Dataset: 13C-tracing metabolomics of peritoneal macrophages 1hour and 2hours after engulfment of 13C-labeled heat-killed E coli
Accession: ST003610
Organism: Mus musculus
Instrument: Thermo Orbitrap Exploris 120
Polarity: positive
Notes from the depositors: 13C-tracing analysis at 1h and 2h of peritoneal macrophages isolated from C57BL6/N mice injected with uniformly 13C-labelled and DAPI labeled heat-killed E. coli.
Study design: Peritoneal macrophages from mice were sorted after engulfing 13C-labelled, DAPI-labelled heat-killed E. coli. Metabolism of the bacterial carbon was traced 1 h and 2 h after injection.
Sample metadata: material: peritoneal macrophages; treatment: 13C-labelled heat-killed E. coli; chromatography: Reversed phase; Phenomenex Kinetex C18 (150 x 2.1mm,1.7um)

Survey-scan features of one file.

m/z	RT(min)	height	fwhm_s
185.990	0.60	3.5e5	1
137.597	0.60	3.4e5	1
207.972	0.60	2.8e5	1
241.031	0.60	2.4e5	1
163.071	0.60	2.3e5	1
76.039	0.60	1.7e5	1
420.885	0.60	1.7e5	1
215.064	0.60	1.6e5	1
260.172	0.60	1.4e5	2
220.093	0.60	9.5e4	1
159.969	0.60	9.4e4	2
185.053	0.60	9.0e4	1
556.860	0.60	8.2e4	2
255.145	0.60	8.1e4	1
130.967	0.60	7.1e4	1
240.103	0.60	6.4e4	1
106.050	0.61	1.0e6	1
191.040	0.61	9.0e5	1
133.061	0.61	7.8e5	1
216.923	0.61	6.9e5	1
164.008	0.61	5.2e5	1
177.025	0.61	4.6e5	1
234.108	0.61	4.4e5	1
155.043	0.61	4.2e5	1
206.055	0.61	4.1e5	1
218.114	0.61	2.9e5	2
204.098	0.61	2.8e5	1
142.026	0.61	2.6e5	2
217.082	0.61	1.9e5	1
137.074	0.61	1.9e5	1
305.001	0.61	1.6e5	2
221.077	0.61	1.6e5	1
256.090	0.61	1.6e5	1
341.028	0.61	1.5e5	1
276.155	0.61	1.4e5	1
430.067	0.61	1.3e5	1
109.060	0.61	1.2e5	1
181.038	0.61	1.2e5	1
151.048	0.61	1.1e5	1
174.075	0.61	1.1e5	1
88.039	0.61	1.0e5	1
226.080	0.61	1.0e5	2
164.128	0.61	8.5e4	1
187.071	0.61	7.7e4	2
343.025	0.61	7.5e4	1
196.057	0.61	6.9e4	1
137.055	0.61	5.9e4	1
98.984	0.61	1.0e6	1
130.050	0.61	1.0e6	1
184.073	0.61	9.9e5	1
104.071	0.61	8.6e5	1
108.084	0.61	6.1e5	1
178.009	0.61	5.3e5	2
138.058	0.61	5.2e5	1
207.098	0.61	4.7e5	1
152.093	0.61	4.1e5	1
227.944	0.61	2.8e5	1
93.065	0.61	2.7e5	1
185.960	0.61	2.7e5	1
274.187	0.61	2.6e5	2
124.079	0.61	1.9e5	1
229.079	0.61	1.7e5	1
182.022	0.61	1.6e5	1
275.135	0.61	1.6e5	1
403.029	0.61	1.5e5	2
297.967	0.61	1.5e5	2
214.051	0.61	1.4e5	2
287.900	0.61	1.4e5	1
135.067	0.61	1.3e5	1
408.084	0.61	1.2e5	1
274.990	0.61	1.1e5	2
240.095	0.61	1.1e5	2
248.999	0.61	1.1e5	1
229.941	0.61	1.0e5	1
207.014	0.61	1.0e5	1
152.032	0.61	9.5e4	1
214.969	0.61	9.1e4	3
262.103	0.61	9.0e4	2
185.032	0.61	9.0e4	1
171.982	0.61	8.7e4	1
235.967	0.61	8.2e4	1
319.950	0.61	8.1e4	1
398.987	0.61	7.1e4	1
272.172	0.61	6.1e4	4
203.150	0.62	1.0e6	1
120.066	0.62	9.9e5	2
153.077	0.62	5.6e5	1
151.071	0.62	3.8e5	2
289.945	0.62	3.7e5	1
164.029	0.62	2.1e5	2
253.008	0.62	1.9e5	3
285.903	0.62	1.9e5	1
96.922	0.62	1.8e5	2
248.124	0.62	1.6e5	1
102.055	0.62	1.5e5	2
176.103	0.62	1.5e5	1
314.779	0.62	1.1e5	2
159.076	0.62	1.1e5	1
333.965	0.62	9.0e4	2
305.919	0.62	8.7e4	1
409.903	0.62	8.2e4	1
192.987	0.62	8.1e4	3
316.776	0.62	7.4e4	2
198.085	0.62	7.0e4	1
272.795	0.62	6.6e4	2
86.060	0.62	6.3e4	1
87.044	0.62	6.2e4	2
84.044	0.62	5.5e4	2
80.948	0.62	9.0e5	2
248.197	0.62	5.8e5	2
192.024	0.62	5.7e5	2
222.889	0.62	5.6e5	2
114.066	0.62	4.3e5	1
177.087	0.62	3.5e5	2
256.821	0.62	3.0e5	2
82.945	0.62	2.5e5	2
214.006	0.62	2.5e5	2
138.907	0.62	2.3e5	2
311.983	0.62	1.8e5	1
257.074	0.62	1.5e5	2
342.847	0.62	1.5e5	2
196.865	0.62	1.4e5	2
271.965	0.62	1.4e5	1
258.818	0.62	1.4e5	2
198.862	0.62	1.4e5	2
140.904	0.62	1.2e5	2
238.863	0.62	1.2e5	2
199.069	0.62	1.2e5	2
206.894	0.62	1.2e5	2
258.865	0.62	1.1e5	2
338.806	0.62	1.0e5	2
340.803	0.62	9.3e4	2
197.041	0.62	9.0e4	2
545.219	0.62	9.0e4	2
372.738	0.62	8.0e4	2
398.761	0.62	7.6e4	2
195.034	0.62	7.2e4	1
312.782	0.62	6.9e4	2
374.735	0.62	6.6e4	2
290.001	0.62	6.3e4	1
186.131	0.62	6.1e4	3
187.144	0.62	5.8e4	1
207.998	0.62	5.8e4	2
456.720	0.62	5.4e4	2
262.907	0.62	5.6e5	3
348.090	0.62	4.3e5	2
180.904	0.62	4.0e5	2
235.092	0.62	3.4e5	2
205.068	0.62	3.0e5	2
323.011	0.62	3.0e5	2
280.847	0.62	2.5e5	2
326.108	0.62	2.4e5	2
119.090	0.62	2.3e5	1
370.072	0.62	1.8e5	2
282.844	0.62	1.7e5	2
158.922	0.62	1.6e5	3
224.886	0.62	1.6e5	2
74.060	0.62	1.5e5	1
221.113	0.62	1.5e5	1
320.866	0.62	1.5e5	2
284.889	0.62	1.4e5	3
219.027	0.62	1.3e5	2
308.097	0.62	1.2e5	1
278.881	0.62	1.1e5	2
377.146	0.62	1.1e5	2
290.087	0.62	1.0e5	2
318.970	0.62	9.9e4	1
296.821	0.62	8.3e4	2
380.970	0.62	8.0e4	1
546.203	0.62	7.9e4	2
260.862	0.62	7.3e4	2
320.967	0.62	6.7e4	1
396.765	0.62	6.5e4	2
298.818	0.62	5.7e4	2
243.095	0.62	5.6e4	2
116.071	0.63	1.1e6	1
122.027	0.63	1.0e6	1
249.156	0.63	6.0e5	1
276.119	0.63	1.5e5	1
568.185	0.63	1.1e5	2
125.037	0.63	9.9e4	1
212.043	0.63	9.7e4	3
223.064	0.63	7.5e4	3
154.059	0.63	7.3e4	1
165.991	0.63	7.2e4	1
240.925	0.63	7.2e4	3
370.175	0.63	6.3e4	1
298.101	0.63	5.7e4	1
161.092	0.63	4.3e5	1
146.118	0.63	3.4e5	1
219.098	0.63	2.6e5	1
249.108	0.63	2.6e5	1
365.105	0.63	1.7e5	2
382.866	0.63	1.1e5	3
241.080	0.63	9.1e4	1
271.090	0.63	8.7e4	1
183.074	0.63	8.3e4	1
231.098	0.63	6.3e4	2
191.103	0.64	2.7e5	1
119.081	0.64	1.9e5	1
